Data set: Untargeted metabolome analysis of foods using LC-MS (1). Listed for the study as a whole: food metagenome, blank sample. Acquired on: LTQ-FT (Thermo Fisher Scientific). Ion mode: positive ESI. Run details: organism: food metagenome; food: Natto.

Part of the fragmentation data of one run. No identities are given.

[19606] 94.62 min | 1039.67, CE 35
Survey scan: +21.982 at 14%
# >50%
1021.743
# 15-50%
669.263 / 670.453 / 688.652 / 1020.617
# 4-15%
357.204 / 483.089 / 532.589 / 583.803 / 584.728 / 596.399 / 652.121 / 665.459 / 666.301 / 678.365 / 683.497 / 684.639 / 685.672 / 686.590 / 687.315 / 696.635 / 707.859 / 776.686 / 785.301 / 793.620 / 796.235 / 815.376 / 871.714 / 908.280 / 910.763 / 922.436 / 992.728 / 994.146 / 1011.486 / 1022.730
# <4%
456.247

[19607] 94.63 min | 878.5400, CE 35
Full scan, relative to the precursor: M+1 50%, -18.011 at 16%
# >50%
778.658 / 859.868 / 860.594
# 15-50%
424.508 / 580.467 / 625.722 / 667.420 / 688.297 / 714.721 / 716.585 / 722.460 / 727.957 / 760.438 / 831.647 / 844.517
# 4-15%
396.951 / 564.442 / 575.482 / 600.587 / 601.361 / 603.475 / 616.213 / 626.964 / 670.391 / 676.417 / 690.508 / 736.405 / 737.839 / 740.323 / 741.610 / 744.685 / 786.627 / 790.535 / 802.435 / 810.556 / 832.561

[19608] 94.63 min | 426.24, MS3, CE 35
# >50%
398.294
# 4-15%
327.327
# <4%
255.144 / 301.384 / 335.975

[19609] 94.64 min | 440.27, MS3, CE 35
# >50%
412.354
# 4-15%
341.347
# <4%
315.091

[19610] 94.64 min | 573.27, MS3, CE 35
# >50%
291.202 / 447.252
# 15-50%
247.182 / 335.076 / 529.261
# 4-15%
176.990 / 200.984 / 209.084 / 221.096 / 234.971 / 253.121 / 255.142 / 309.053 / 317.243 / 359.183 / 379.031 / 403.064 / 467.192 / 485.290
# <4%
164.933 / 173.016 / 211.216 / 217.305 / 261.297 / 264.770 / 265.445 / 279.223 / 289.291 / 323.252 / 343.126 / 361.020 / 397.323 / 429.352 / 436.452 / 469.156 / 554.681

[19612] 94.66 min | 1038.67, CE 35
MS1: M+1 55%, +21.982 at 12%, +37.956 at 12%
# >50%
1020.620
# 15-50%
669.556 / 685.666 / 687.520
# 4-15%
441.149 / 582.456 / 584.416 / 651.503 / 665.455 / 677.555 / 679.498 / 683.590 / 701.445 / 794.683 / 812.280 / 889.730 / 907.585 / 1002.427 / 1010.811
# <4%
395.066 / 443.384 / 483.450 / 546.295 / 554.293 / 578.349 / 661.149 / 694.884 / 695.500 / 697.007 / 778.504 / 792.617 / 796.677 / 810.551 / 923.300 / 995.006 / 1021.471

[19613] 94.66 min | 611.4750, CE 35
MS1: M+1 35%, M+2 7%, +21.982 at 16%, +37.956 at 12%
# >50%
426.305 / 440.236
# 15-50%
412.277
# 4-15%
384.186 / 398.174 / 454.415 / 593.516
# <4%
312.318 / 327.176 / 356.164 / 453.722 / 501.722 / 507.211 / 565.047 / 575.364

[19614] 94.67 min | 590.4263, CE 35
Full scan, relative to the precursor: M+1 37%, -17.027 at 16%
# >50%
573.356
# 4-15%
291.202
# <4%
235.124 / 264.991 / 279.011 / 335.179 / 379.059 / 447.139 / 467.195 / 485.397 / 529.449

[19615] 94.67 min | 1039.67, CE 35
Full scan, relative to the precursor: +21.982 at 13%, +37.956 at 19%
# >50%
1021.658
# 15-50%
669.490 / 677.396 / 909.741 / 1020.727
# 4-15%
349.181 / 352.247 / 410.452 / 450.103 / 469.742 / 470.489 / 523.470 / 556.144 / 564.356 / 663.380 / 667.693 / 670.396 / 680.355 / 685.231 / 687.247 / 694.960 / 695.620 / 696.501 / 702.650 / 707.796 / 743.888 / 774.365 / 778.388 / 779.825 / 797.373 / 811.645 / 826.558 / 906.214 / 908.636 / 1003.652 / 1004.820

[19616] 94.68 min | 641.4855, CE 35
# >50%
426.257
# 15-50%
398.377 / 443.474 / 567.235 / 600.603 / 605.483 / 623.541 / 624.370
# 4-15%
297.129 / 325.074 / 440.104 / 454.314 / 568.332 / 613.733
# <4%
330.833 / 558.359

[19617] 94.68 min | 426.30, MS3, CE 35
# >50%
398.275
# 4-15%
327.362 / 380.218
# <4%
355.330

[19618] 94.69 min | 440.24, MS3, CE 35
# >50%
412.368
# <4%
341.254

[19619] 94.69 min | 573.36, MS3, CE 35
# >50%
291.292 / 447.308
# 15-50%
335.113 / 359.301 / 485.276 / 529.410
# 4-15%
177.099 / 191.202 / 235.174 / 247.366 / 253.073 / 254.991 / 265.055 / 273.314 / 279.263 / 299.137 / 315.266 / 317.217 / 323.366 / 441.343 / 467.142
# <4%
165.067 / 204.992 / 208.840 / 220.963 / 255.681 / 271.167 / 289.352 / 292.219 / 305.122 / 309.334 / 361.266 / 379.203 / 403.152 / 469.096 / 555.221

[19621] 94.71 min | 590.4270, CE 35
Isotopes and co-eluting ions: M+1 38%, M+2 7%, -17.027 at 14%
# >50%
573.291
# 4-15%
291.294 / 485.257
# <4%
234.077 / 235.220 / 279.176 / 309.288 / 319.067 / 335.254 / 379.152 / 447.262 / 529.541 / 576.293

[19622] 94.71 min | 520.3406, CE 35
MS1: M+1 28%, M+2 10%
# >50%
502.406
# 15-50%
184.103
# <4%
283.151 / 297.083 / 326.212 / 344.219 / 389.320 / 397.656 / 465.558 / 497.421 / 501.104 / 503.398 / 506.204 / 506.970 / 511.032

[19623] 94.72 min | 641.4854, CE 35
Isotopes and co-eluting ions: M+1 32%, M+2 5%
# >50%
426.338
# 15-50%
454.402 / 623.382
# 4-15%
389.221 / 398.422 / 591.900 / 605.760 / 618.976
# <4%
268.985 / 320.281 / 324.155 / 326.168 / 390.307 / 397.321 / 407.462 / 414.047 / 427.524 / 443.083 / 451.507 / 452.537 / 473.130 / 524.611 / 551.670 / 569.560 / 573.161 / 583.574 / 592.861 / 593.665 / 595.004 / 599.378 / 607.523 / 608.935 / 613.129 / 614.127 / 624.918 / 631.698

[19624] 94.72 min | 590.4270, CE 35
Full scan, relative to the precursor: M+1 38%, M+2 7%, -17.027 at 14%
# >50%
573.314
# 15-50%
574.426
# 4-15%
291.325
# <4%
177.212 / 235.001 / 265.222 / 277.940 / 334.984 / 378.934 / 380.211 / 423.139 / 447.167 / 467.094 / 485.358 / 556.359

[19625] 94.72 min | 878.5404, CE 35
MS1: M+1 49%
# >50%
860.683
# 15-50%
548.223 / 606.410 / 676.579 / 790.493
# 4-15%
282.166 / 330.340 / 407.718 / 414.291 / 425.260 / 455.288 / 504.367 / 558.422 / 573.704 / 581.152 / 600.497 / 659.487 / 671.437 / 672.401 / 687.383 / 688.355 / 689.682 / 693.274 / 718.684 / 737.442 / 742.730 / 760.547 / 762.368 / 772.021 / 773.454 / 778.783 / 784.800 / 792.183 / 844.060 / 844.665 / 859.547

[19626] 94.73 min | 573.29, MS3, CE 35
# >50%
291.310
# 15-50%
323.243 / 335.022 / 447.195 / 485.111 / 529.282
# 4-15%
176.913 / 191.158 / 221.130 / 235.203 / 247.294 / 255.182 / 265.147 / 289.403 / 309.367 / 315.323 / 317.079 / 340.945 / 353.200 / 359.223 / 403.281 / 422.962 / 441.112 / 466.984 / 554.822
# <4%
189.046 / 207.162 / 252.902 / 283.076 / 304.667 / 379.078 / 381.036 / 397.349 / 429.068 / 469.401 / 555.669

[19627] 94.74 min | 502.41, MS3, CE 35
# >50%
443.303
# <4%
317.016 / 318.387 / 319.112 / 484.609

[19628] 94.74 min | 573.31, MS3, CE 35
# >50%
291.237 / 447.237
# 15-50%
335.160 / 485.251 / 529.279
# 4-15%
176.883 / 217.292 / 221.040 / 235.089 / 247.320 / 255.039 / 265.047 / 271.076 / 279.187 / 314.944 / 317.325 / 343.186 / 359.330 / 403.364 / 467.278
# <4%
164.956 / 173.179 / 175.069 / 190.900 / 192.960 / 207.193 / 211.151 / 253.205 / 261.180 / 273.310 / 289.201 / 309.145 / 323.098 / 340.599 / 341.228 / 555.302

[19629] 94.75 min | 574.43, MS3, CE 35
# >50%
291.296 / 292.272 / 448.370
# 15-50%
166.078 / 190.354 / 209.107 / 223.078 / 254.745 / 309.208 / 335.347 / 336.061 / 344.560 / 403.388 / 447.193 / 486.488 / 529.380 / 530.317 / 555.384
# 4-15%
165.132 / 175.021 / 191.503 / 221.071 / 247.034 / 253.891 / 262.217 / 264.767 / 273.270 / 280.456 / 318.196 / 319.668 / 342.400 / 343.193 / 360.111 / 380.147 / 404.524 / 449.733

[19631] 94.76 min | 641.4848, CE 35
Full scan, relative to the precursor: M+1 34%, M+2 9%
# >50%
426.324
# 15-50%
398.401 / 454.344 / 623.419
# 4-15%
425.679 / 438.759 / 440.320 / 443.299 / 471.173 / 563.289 / 595.703
# <4%
211.073 / 254.243 / 265.279 / 317.985 / 324.351 / 369.325 / 375.253 / 387.088 / 388.138 / 390.132 / 395.209 / 411.966 / 463.208 / 477.243 / 510.290 / 527.948 / 552.121 / 554.515 / 558.320 / 567.238 / 574.268 / 580.070 / 601.431 / 605.551 / 624.545

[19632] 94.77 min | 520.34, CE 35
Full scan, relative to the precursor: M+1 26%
# >50%
502.424
# 15-50%
184.069
# <4%
344.241 / 354.319 / 445.954 / 497.095 / 506.165 / 511.027

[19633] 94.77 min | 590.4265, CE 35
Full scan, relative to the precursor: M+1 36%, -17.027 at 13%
# >50%
573.316
# 15-50%
574.289
# <4%
291.277 / 335.119 / 379.032 / 447.250 / 448.238 / 485.278 / 529.359 / 555.135

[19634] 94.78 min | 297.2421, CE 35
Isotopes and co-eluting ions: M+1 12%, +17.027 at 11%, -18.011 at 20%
# >50%
279.101
# 4-15%
139.146 / 196.883 / 239.039 / 270.176
# <4%
149.102 / 152.842 / 167.042 / 179.199 / 193.155 / 215.168 / 221.016 / 253.136 / 254.770 / 257.268 / 261.118 / 279.774

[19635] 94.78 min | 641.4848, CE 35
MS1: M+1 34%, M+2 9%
# >50%
427.251 / 511.133 / 624.275
# 15-50%
426.145 / 454.270 / 455.322 / 625.252
# 4-15%
303.070 / 328.209 / 347.334 / 351.261 / 370.830 / 399.069 / 405.062 / 411.461 / 413.377 / 414.433 / 443.321 / 472.344 / 493.510 / 519.630 / 523.333 / 525.342 / 543.244 / 547.101 / 549.596 / 553.546 / 569.040 / 576.134 / 580.728 / 583.023 / 583.983 / 593.378 / 598.336 / 607.375 / 636.079

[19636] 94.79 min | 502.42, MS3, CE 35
# >50%
443.323
# 4-15%
162.957
# <4%
180.976 / 230.010 / 306.949 / 319.112 / 366.297 / 410.361 / 441.334

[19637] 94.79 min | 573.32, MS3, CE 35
# >50%
291.212 / 447.307
# 15-50%
335.172 / 485.230 / 529.248
# 4-15%
177.035 / 187.002 / 191.005 / 193.097 / 208.938 / 220.743 / 229.349 / 235.076 / 236.908 / 247.140 / 252.888 / 255.127 / 265.212 / 279.270 / 289.412 / 309.104 / 317.228 / 323.144 / 359.285 / 403.314 / 441.242 / 467.118 / 555.024 / 555.797 / 563.887
# <4%
165.005 / 260.979 / 264.587 / 297.274 / 367.289 / 435.716

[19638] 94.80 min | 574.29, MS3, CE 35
# >50%
291.187 / 447.271
# 15-50%
248.266 / 253.162 / 254.939 / 292.182 / 335.113 / 448.014 / 529.183 / 555.336
# 4-15%
165.158 / 210.309 / 220.996 / 234.935 / 247.387 / 265.068 / 278.860 / 289.316 / 297.269 / 307.027 / 317.324 / 319.429 / 323.399 / 324.281 / 336.223 / 341.038 / 359.059 / 379.288 / 403.523 / 441.370 / 449.120 / 485.444 / 486.450 / 530.414
# <4%
176.293 / 305.424

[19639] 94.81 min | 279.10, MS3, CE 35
# >50%
203.144 / 221.169 / 261.217
# 15-50%
123.038 / 137.058 / 169.162 / 182.901 / 236.920 / 243.357
# 4-15%
82.971 / 84.838 / 94.812 / 97.106 / 109.077 / 111.083 / 121.020 / 138.831 / 151.250 / 153.288 / 159.066 / 161.138 / 172.994 / 181.217 / 203.774 / 223.140 / 233.332 / 237.530
# <4%
116.771 / 119.042 / 133.055 / 141.294 / 175.372 / 193.133 / 197.014 / 251.104

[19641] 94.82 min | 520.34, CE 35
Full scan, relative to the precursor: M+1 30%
# >50%
502.429
# 15-50%
184.069
# <4%
354.266 / 355.206 / 441.345 / 455.242

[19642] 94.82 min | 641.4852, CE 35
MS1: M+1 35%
# >50%
426.305 / 427.318
# 15-50%
416.037 / 455.340 / 511.265 / 582.790 / 623.778 / 624.475 / 625.622
# 4-15%
218.996 / 389.380 / 398.362 / 408.950 / 436.204 / 441.366 / 443.258 / 444.153 / 454.118 / 471.204 / 488.717 / 495.846 / 526.701 / 540.770 / 551.465 / 569.037 / 579.037 / 584.398 / 594.184 / 597.224 / 598.290 / 606.385 / 613.537 / 614.770 / 633.178 / 634.162
# <4%
431.023

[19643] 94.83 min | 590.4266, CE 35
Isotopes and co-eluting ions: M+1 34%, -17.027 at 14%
# >50%
573.288
# 15-50%
574.299
# <4%
291.250 / 335.058 / 378.940 / 447.204 / 448.186 / 485.380 / 529.378 / 555.141

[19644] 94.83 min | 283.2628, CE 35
# >50%
265.247
# 15-50%
247.290
# 4-15%
101.059 / 165.020 / 170.955 / 199.072 / 213.255 / 225.108 / 227.219
# <4%
97.012 / 110.982 / 114.969 / 122.936 / 125.129 / 135.062 / 137.169 / 139.100 / 140.928 / 150.996 / 153.064 / 163.173 / 183.114 / 191.223 / 209.138 / 239.149 / 241.268 / 255.310

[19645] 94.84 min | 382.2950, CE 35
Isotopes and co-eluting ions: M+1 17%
# >50%
364.338
# 15-50%
120.021 / 245.207 / 263.219 / 336.274
# 4-15%
298.362
# <4%
120.985 / 178.956 / 240.170 / 265.183 / 281.166 / 284.135 / 286.266 / 287.988 / 300.292 / 316.843 / 320.358 / 328.813 / 346.333 / 354.276 / 365.258

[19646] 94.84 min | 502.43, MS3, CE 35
# >50%
443.389
# <4%
163.089 / 165.849 / 240.320 / 289.483 / 297.227 / 319.330 / 367.593 / 418.102 / 446.521

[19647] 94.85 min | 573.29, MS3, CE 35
# >50%
291.285 / 447.302
# 15-50%
335.190 / 359.235 / 485.305 / 529.247
# 4-15%
177.048 / 191.122 / 193.103 / 221.033 / 235.152 / 247.221 / 253.073 / 255.117 / 265.065 / 309.071 / 315.213 / 317.189 / 341.235 / 343.147 / 378.684 / 403.261 / 441.348
# <4%
194.964 / 209.204 / 211.175 / 217.054 / 261.192 / 271.057 / 273.077 / 279.390 / 289.287 / 299.049 / 323.373 / 467.358 / 554.273

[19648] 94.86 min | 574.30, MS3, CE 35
# >50%
291.234 / 447.237
# 15-50%
247.109 / 292.400 / 335.218 / 529.198
# 4-15%
165.115 / 177.050 / 191.198 / 209.165 / 218.948 / 220.925 / 234.955 / 255.236 / 264.986 / 315.051 / 317.283 / 318.283 / 336.317 / 341.148 / 359.423 / 362.321 / 403.310 / 423.796 / 448.224 / 467.375 / 485.374 / 530.278 / 555.257 / 556.478
# <4%
175.002 / 193.186 / 217.097 / 256.174 / 353.212 / 404.314

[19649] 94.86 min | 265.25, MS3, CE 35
# >50%
247.262
# 4-15%
149.113 / 151.268 / 155.283 / 165.273 / 177.328 / 183.087 / 219.336 / 237.245
# <4%
95.005 / 108.970 / 110.888 / 163.263 / 221.149
